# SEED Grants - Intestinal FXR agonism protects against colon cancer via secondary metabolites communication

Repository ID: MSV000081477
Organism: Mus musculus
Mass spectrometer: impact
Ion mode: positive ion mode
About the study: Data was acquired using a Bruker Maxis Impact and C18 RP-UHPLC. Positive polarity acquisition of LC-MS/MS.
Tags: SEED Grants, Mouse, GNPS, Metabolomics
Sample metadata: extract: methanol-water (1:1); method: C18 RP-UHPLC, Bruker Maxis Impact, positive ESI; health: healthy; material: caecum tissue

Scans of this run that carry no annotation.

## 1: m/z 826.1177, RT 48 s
622.029	100
188.071	28
623.033	13
205.096	9
189.074	3
540.006	2
146.060	2

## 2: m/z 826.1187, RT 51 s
622.028	100
188.071	31
623.031	13
205.097	9
189.073	4
540.006	2
624.033	2

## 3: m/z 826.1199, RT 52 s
622.029	100
188.070	31
623.032	13
205.097	8
189.073	4
146.059	2
540.005	2

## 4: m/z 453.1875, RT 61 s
188.070	100
146.061	22
159.089	13
189.073	12
228.102	12
205.101	11
286.101	10
168.069	10
283.134	10
233.098	9
297.106	9
101.066	9
136.089	8
211.989	8
153.061	8
198.119	8
229.114	8
231.132	8
253.168	8
339.200	8
156.080	7
274.142	7
120.008	7
147.042	7
121.052	7
337.132	7
223.078	7
110.073	7
141.101	7
416.249	7
178.088	7
81.041	7
255.100	7
281.085	7
346.092	7
347.781	7

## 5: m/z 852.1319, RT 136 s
231.111	100
622.029	76
158.097	29
214.090	19
232.118	18
188.071	17
168.080	10
623.026	8
275.073	5
233.081	5
159.099	4
540.011	4
234.052	4
215.097	4
493.110	4
535.534	4
396.030	4
130.069	4
181.081	4
653.166	3
682.770	3
490.174	3
195.075	3
233.853	3
545.086	3
267.065	3
391.112	3
470.180	3
430.171	3
719.212	3
312.138	3
459.134	3
823.993	3
432.030	3
548.514	3
422.175	3

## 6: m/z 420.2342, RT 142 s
207.114	100
144.065	30
221.126	26
162.077	16
150.090	14
244.122	13
195.112	13
168.104	11
284.109	10
245.088	10
247.071	10
403.073	10
149.023	10
387.187	10
208.114	10
255.140	9
141.099	9
108.044	9
193.046	8
336.148	8
240.103	8
309.180	8
226.122	8
225.122	8
169.019	7
204.075	7
264.110	7
167.115	7
261.037	7
270.159	7
144.106	7
268.923	7
418.134	7
199.178	7
272.994	7
298.103	7

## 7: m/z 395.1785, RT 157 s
234.112	100
341.155	37
120.082	29
132.082	18
136.083	17
224.100	16
116.072	16
200.110	15
174.090	15
185.131	12
216.102	12
86.094	12
197.134	11
141.100	11
235.114	11
195.112	11
185.166	9
204.048	9
247.081	9
253.118	9
254.046	9
97.031	9
166.095	9
157.060	9
206.077	9
144.079	9
110.070	8
183.073	8
118.088	8
218.091	8
179.055	8
99.039	8
348.101	8
87.054	8
175.113	8
189.090	8

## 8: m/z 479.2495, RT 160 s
237.124	100
265.118	21
86.097	16
215.138	12
174.092	10
116.070	9
410.147	7
266.116	7
141.102	7
136.076	6
200.134	6
209.056	6
243.090	6
426.139	6
281.037	6
219.112	6
337.137	6
181.044	5
280.132	5
102.053	5
247.121	5
249.160	5
327.138	5
235.111	5
199.119	5
416.171	5
226.085	5
162.089	5
235.151	5
181.149	5
239.133	5
201.027	5
224.086	5
381.238	5
155.083	5
126.095	5

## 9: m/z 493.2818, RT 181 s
493.284	100
265.086	81
266.086	27
180.102	22
155.119	21
183.109	18
110.072	16
392.164	15
214.189	14
199.108	14
279.143	13
211.107	13
342.125	12
438.226	12
215.103	12
196.061	12
379.378	12
464.248	12
280.106	12
305.121	12
169.097	12
263.134	12
290.067	11
215.130	11
225.192	10
251.071	10
112.117	10
177.059	10
270.110	9
217.083	9
237.130	9
379.165	9
431.225	9
358.669	9
378.152	9
205.098	9

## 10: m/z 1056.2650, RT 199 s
408.054	100
1056.264	32
714.151	28
876.200	27
552.094	25
409.056	16
877.209	13
715.154	10
390.050	8
348.087	7
732.158	6
570.103	6
553.103	5
1038.253	5
410.051	5
1039.257	5
878.210	4
554.089	4
534.082	3
716.148	3
374.060	3
894.224	2
1040.270	2

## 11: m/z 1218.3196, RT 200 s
714.148	100
876.202	56
1218.319	45
390.043	37
715.151	32
552.096	25
534.083	24
877.206	22
1038.252	17
716.152	16
408.053	10
878.206	9
1039.253	7
391.043	6
409.059	5
1200.294	4
535.086	4
553.097	4
732.165	4
1040.269	4
879.210	3
1201.313	3
554.095	3
392.052	3
474.067	2
859.194	2
858.199	2

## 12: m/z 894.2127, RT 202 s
408.053	100
894.211	34
409.057	19
552.096	18
714.151	15
348.086	15
390.043	11
374.067	6
876.205	6
410.055	5
553.099	4
715.151	4
349.091	3
391.046	2
732.161	2
877.213	2

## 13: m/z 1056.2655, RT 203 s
714.148	100
1056.265	61
390.043	44
715.152	37
876.202	35
534.084	30
552.095	27
877.205	15
408.052	14
716.149	12
391.047	9
553.099	8
535.086	8
878.200	6
1038.258	5
696.138	5
1039.255	4
374.069	3
858.188	3
409.054	3
536.088	3
717.150	2
392.040	2
554.101	2

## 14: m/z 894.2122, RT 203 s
408.053	100
894.210	36
409.055	22
552.096	19
348.087	15
714.150	12
390.044	11
876.197	7
410.051	7
374.065	5
553.098	5
715.151	4
349.087	4
877.199	3
391.044	3
570.102	2

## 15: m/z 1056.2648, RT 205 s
714.147	100
1056.270	49
390.043	40
715.147	39
552.097	35
876.199	32
534.086	26
408.054	20
716.150	15
877.212	11
553.098	10
535.089	9
391.048	8
1038.252	6
409.058	6
878.206	5
696.140	5
348.086	3
536.101	3
896.222	3
1039.262	2
374.075	2
1040.258	2
717.147	2
554.092	2
1002.235	2
697.132	2

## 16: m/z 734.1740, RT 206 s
408.053	100
348.087	37
409.056	21
374.066	17
734.174	15
390.043	12
732.158	12
349.087	7
410.054	6
552.092	6
375.073	3
391.046	3
553.094	2

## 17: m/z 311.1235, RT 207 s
247.074	100
248.080	20
219.082	18
154.044	15
197.116	14
183.103	13
166.081	12
236.876	11
123.080	11
237.090	9
265.085	9
153.042	9
256.027	8
131.004	8
239.064	8
135.107	8
159.082	7
207.078	7
122.090	7
178.072	7
258.115	7
297.132	6
275.071	6
136.065	6
203.014	6
206.062	6
107.048	6
131.087	6
222.102	6
115.055	6
122.020	6
108.051	6
163.125	5
283.051	5
174.087	5
218.069	5

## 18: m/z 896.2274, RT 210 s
714.148	100
390.044	82
896.228	47
715.154	46
552.093	37
534.088	33
408.059	28
391.048	22
409.055	17
392.047	14
536.087	11
570.102	9
697.146	8
716.145	7
696.144	7
553.104	7
894.213	6
535.159	6
809.063	5
326.184	5
485.585	5
188.101	5
129.102	5
374.068	5
698.147	5
110.071	5
535.083	5
339.245	4
584.292	4
85.034	4
678.135	4
466.293	4
136.050	4
279.165	4
796.332	4
199.109	4

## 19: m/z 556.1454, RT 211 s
392.077	100
348.087	58
556.146	38
374.066	35
393.079	18
349.091	10
375.078	7
390.042	6
394.083	6
136.077	4
120.086	4
554.144	4
188.073	4
215.140	3
350.089	3
425.229	3
362.129	3
183.119	2
338.166	2
489.189	2
173.087	2
213.095	2
130.067	2
218.145	2
289.158	2
372.138	2
367.061	2
449.933	2
348.171	2
381.090	2
105.069	2

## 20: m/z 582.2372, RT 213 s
211.133	100
210.128	14
212.136	13
197.118	7
456.278	3

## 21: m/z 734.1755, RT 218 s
390.043	100
408.053	73
734.174	38
348.086	29
552.096	26
374.067	25
391.046	23
409.056	18
534.086	15
732.158	13
553.098	9
349.091	6
410.055	5
375.071	5
714.147	5
392.045	4
535.090	4
554.097	3
474.068	2

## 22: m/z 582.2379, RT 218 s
211.134	100
212.138	14
210.127	10

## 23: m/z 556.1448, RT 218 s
374.065	100
556.144	97
392.077	80
554.130	63
348.083	47
349.089	34
375.076	26
536.116	22
390.044	14
409.053	12
201.127	11
393.086	10
140.071	9
199.149	9
147.107	8
156.072	8
211.135	8
412.059	8
131.054	7
534.213	7
259.090	7
158.095	7
288.144	7
376.087	7
372.096	7
495.109	6
265.122	6
270.102	6
380.224	6
423.195	6
544.305	6
241.088	6
406.727	6
119.088	6
188.069	6
219.157	6

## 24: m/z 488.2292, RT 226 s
183.102	100
184.106	13
182.096	10
485.298	2
166.075	2

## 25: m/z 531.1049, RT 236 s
183.102	100
240.124	26
184.107	13
437.137	6
197.115	5
312.130	4
185.099	4
215.079	4
450.305	4
182.099	4
112.116	3
386.786	3
208.152	3
441.221	3
117.074	3
188.073	3
110.072	3
127.050	3
186.094	3
477.097	3
276.212	3
195.094	3
199.108	3
211.133	3
237.124	3
528.281	3
265.143	3
121.086	3
148.061	3
216.136	3
93.045	3
224.227	3
183.066	2
196.105	2
248.028	2
393.196	2

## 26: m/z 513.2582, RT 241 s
513.259	100
227.129	95
225.136	38
224.130	26
183.102	16
226.126	15
257.127	8
197.121	6
213.111	5
212.105	5
228.133	5
258.137	5
369.182	4
182.097	4
110.068	3
173.125	3
210.126	3
176.069	3
184.107	3
223.124	2
199.091	2
227.204	2
172.073	2
204.092	2
358.072	2
424.197	2
196.111	2
353.128	2

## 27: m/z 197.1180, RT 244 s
197.119	100
155.082	48
182.092	42
181.086	36
154.074	16
195.103	13
167.087	11
183.096	10
180.078	9
166.076	8
153.068	8
136.049	7
108.050	7
170.094	6
158.968	5
195.034	4

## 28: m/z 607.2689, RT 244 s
211.134	100
212.136	13
210.125	12
197.115	4
183.106	3
156.075	2

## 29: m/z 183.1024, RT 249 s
183.103	100
181.086	81
166.074	65
167.076	37
180.081	29
165.071	22
168.080	17
141.069	12
153.067	12
157.087	9
117.067	9
143.075	9
144.083	9
129.067	7
169.066	7
142.076	7
170.064	7
152.060	7
154.076	6
155.084	6
156.084	5
168.051	5
106.062	5
140.063	5
180.127	4
181.119	4
166.003	4
133.076	3
164.066	3

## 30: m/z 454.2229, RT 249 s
183.102	100
184.105	20
182.096	13
369.189	5
195.103	4
152.115	4
127.054	4
183.151	4
334.174	4
211.130	4
229.074	4
333.179	4
215.062	4
298.045	4
247.083	3
254.118	3
159.120	3
303.767	3
135.043	3
149.054	3
313.171	3
204.099	3
95.062	3
110.071	3
179.096	3
293.210	3
259.096	3
307.075	3
251.150	3
341.178	3
351.180	3
387.203	3
96.043	3
100.085	3
93.069	3
128.070	3

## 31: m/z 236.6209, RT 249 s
183.102	100
166.077	31
182.096	26
184.106	17
199.073	17
165.069	10
181.088	8
174.053	7
167.079	6
169.090	6
155.083	4
131.071	4
118.043	4
144.045	4
177.053	4
159.066	3
183.136	3
118.064	3
154.071	3
156.084	3
139.056	3
222.118	2
142.082	2
203.087	2
200.076	2
216.133	2
185.115	2
188.067	2
204.057	2
201.088	2
129.056	2
233.115	2
147.063	2
133.103	2
128.055	2
163.063	2

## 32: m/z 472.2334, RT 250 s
183.102	100
182.096	13
184.106	11

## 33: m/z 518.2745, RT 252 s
211.134	100
197.117	41
212.137	14
210.127	12
456.273	9
196.113	8
518.277	6
458.258	4
516.263	4
198.122	4
227.130	3
457.279	3
459.267	3
184.068	3
500.272	3
183.102	3
225.107	2

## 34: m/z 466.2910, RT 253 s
183.102	100
182.098	45
110.071	14
464.298	12
466.293	10
420.288	9
139.048	7
211.103	7
181.092	7
389.267	7
137.050	7
450.290	7
175.110	7
157.099	6
197.115	6
446.282	6
446.236	6
268.148	5
353.248	5
217.066	5
325.246	5
398.147	5
111.043	5
309.145	5
318.219	5
319.190	5
147.113	5
448.295	5
339.099	5
149.041	5
149.097	5
370.137	5
429.221	5
386.164	5
348.089	5
289.109	5

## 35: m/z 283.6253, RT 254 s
197.118	100
198.122	23
211.133	17
196.112	15
212.140	9
119.073	5
183.103	4
210.123	4
182.096	3
197.154	3
158.094	2
232.132	2
214.123	2

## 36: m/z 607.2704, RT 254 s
211.134	100
210.126	18
212.136	13
315.136	12
197.122	11
464.223	6
160.126	6
607.265	6
344.081	6
436.093	6
211.101	6
317.135	6
129.052	5
529.329	5
154.082	5
339.236	5
423.091	5
84.049	5
304.142	5
529.659	5
159.107	5
257.130	5
476.231	5
329.097	5
176.068	5
177.099	5
161.019	4
341.137	4
183.102	4
476.674	4
81.072	4
292.108	4
490.317	4
209.079	4
229.018	4
278.096	4

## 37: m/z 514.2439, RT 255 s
211.134	100
212.137	14
210.128	12
197.118	10
514.245	2
196.110	2

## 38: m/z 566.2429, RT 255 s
211.134	100
277.075	17
212.137	16
210.128	13
195.102	11
196.110	7
197.118	6
278.079	3

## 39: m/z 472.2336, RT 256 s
183.102	100
184.105	13
182.096	10

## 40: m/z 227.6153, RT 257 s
183.102	100
166.074	14
129.068	13
199.075	12
91.053	9
81.068	9
105.069	9
184.106	8
116.050	8
172.037	8
147.118	8
109.066	7
200.080	7
182.095	7
219.883	7
157.102	6
168.083	6
142.075	5
185.109	5
181.086	5
131.088	5
165.066	5
144.043	5
167.078	4
194.072	4
198.078	4
130.074	4
153.030	4
119.086	4
163.067	4
175.110	4
167.023	4
191.112	4
131.000	4
185.076	4
92.056	4
